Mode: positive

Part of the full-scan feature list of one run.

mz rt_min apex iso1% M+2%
537.165 16.84 7.1e1 - -
413.274 16.95 7.2e1 - -
251.182 16.99 6.2e1 - -
338.314 17.00 2.6e3 - -
339.334 17.00 1.8e3 - -
675.675 17.00 5.7e2 49 14
321.316 17.00 2.6e2 26 -
338.878 17.00 2.5e2 - -
228.196 17.00 2.0e2 - -
338.783 17.00 6.0e1 - -
284.185 17.00 5.9e1 - -
360.328 17.00 5.0e1 - -
266.175 17.00 1.6e2 - -
226.185 17.00 7.2e1 - -
312.329 17.01 1.1e2 29 -
636.641 17.07 4.5e1 - -
413.268 17.09 5.7e1 - -
564.551 17.11 4.3e1 - -
594.590 17.13 4.8e1 - -
663.454 17.14 9.6e1 - -
686.448 17.14 8.6e1 - -
750.528 17.15 1.3e2 61 23
765.541 17.15 5.9e1 - -
664.466 17.15 5.1e1 - -
564.546 17.15 4.9e1 - -
685.431 17.16 1.6e2 49 -
763.517 17.16 1.1e2 - -
708.513 17.16 1.1e2 - -
694.494 17.17 7.6e1 51 -
606.598 17.19 5.4e1 - -
578.563 17.19 5.2e1 - -
580.577 17.19 5.2e1 - -
608.612 17.21 4.6e1 - -
487.371 17.23 4.4e1 - -
552.551 17.24 5.0e1 - -
620.613 17.24 4.9e1 - -
580.571 17.25 4.8e1 - -
144.983 17.26 8.2e1 - -
578.569 17.26 4.5e1 - -
634.627 17.26 4.4e1 - -
594.594 17.27 4.7e1 - -
399.308 17.31 4.8e1 - -
566.559 17.33 5.2e1 - -
606.596 17.35 5.2e1 49 -
608.604 17.35 5.2e1 - -
620.607 17.37 4.7e1 - -
604.578 17.39 4.4e1 - -
144.983 17.39 7.4e1 - -
102.128 17.39 5.1e1 - -
338.347 17.41 1.0e2 - -
622.622 17.41 4.7e1 - -
592.583 17.42 5.2e1 - -
580.576 17.43 4.8e1 - -
580.581 17.47 4.5e1 - -
622.614 17.54 5.0e1 - -
608.612 17.55 4.5e1 - -
606.595 17.55 5.0e1 - -
596.608 17.57 4.5e1 - -
102.128 17.58 6.6e1 - -
100.111 17.58 4.9e1 - -
273.171 17.61 4.8e1 - -
430.914 17.62 8.3e1 - -
632.602 17.62 4.3e1 - -
265.965 17.63 6.7e1 - -
226.954 17.64 1.4e2 - -
592.574 17.66 5.6e1 - -
610.616 17.66 4.5e1 - -
362.928 17.67 6.0e1 - -
634.627 17.68 4.7e1 - -
564.541 17.69 4.7e1 - -
594.592 17.70 5.3e1 - -
578.556 17.70 4.8e1 - -
552.548 17.71 4.9e1 - -
622.620 17.72 4.6e1 - -
580.580 17.73 4.8e1 - -
566.558 17.74 5.4e1 - -
634.618 17.74 5.0e1 - -
609.464 17.74 4.8e1 - -
618.591 17.77 4.6e1 - -
636.631 17.77 4.5e1 - -
620.608 17.78 5.2e1 - -
144.981 17.80 4.6e2 - -
490.815 17.81 1.2e3 - -
453.783 17.81 8.7e2 - -
145.956 17.81 4.7e2 - -
445.802 17.81 1.0e2 - -
149.955 17.82 3.7e2 - -
151.953 17.82 2.0e2 - -
115.967 17.82 1.2e2 - -
102.508 17.82 1.0e2 - -
310.893 17.82 7.8e1 - -
375.794 17.82 6.8e1 - -
138.978 17.82 6.3e1 - -
182.969 17.83 3.0e2 - -
223.990 17.83 1.5e2 - -
420.794 17.83 4.6e1 - -
154.967 17.83 6.5e1 - -
169.979 17.84 6.3e1 - -
165.985 17.86 6.8e1 - -
370.832 17.87 4.7e1 - -
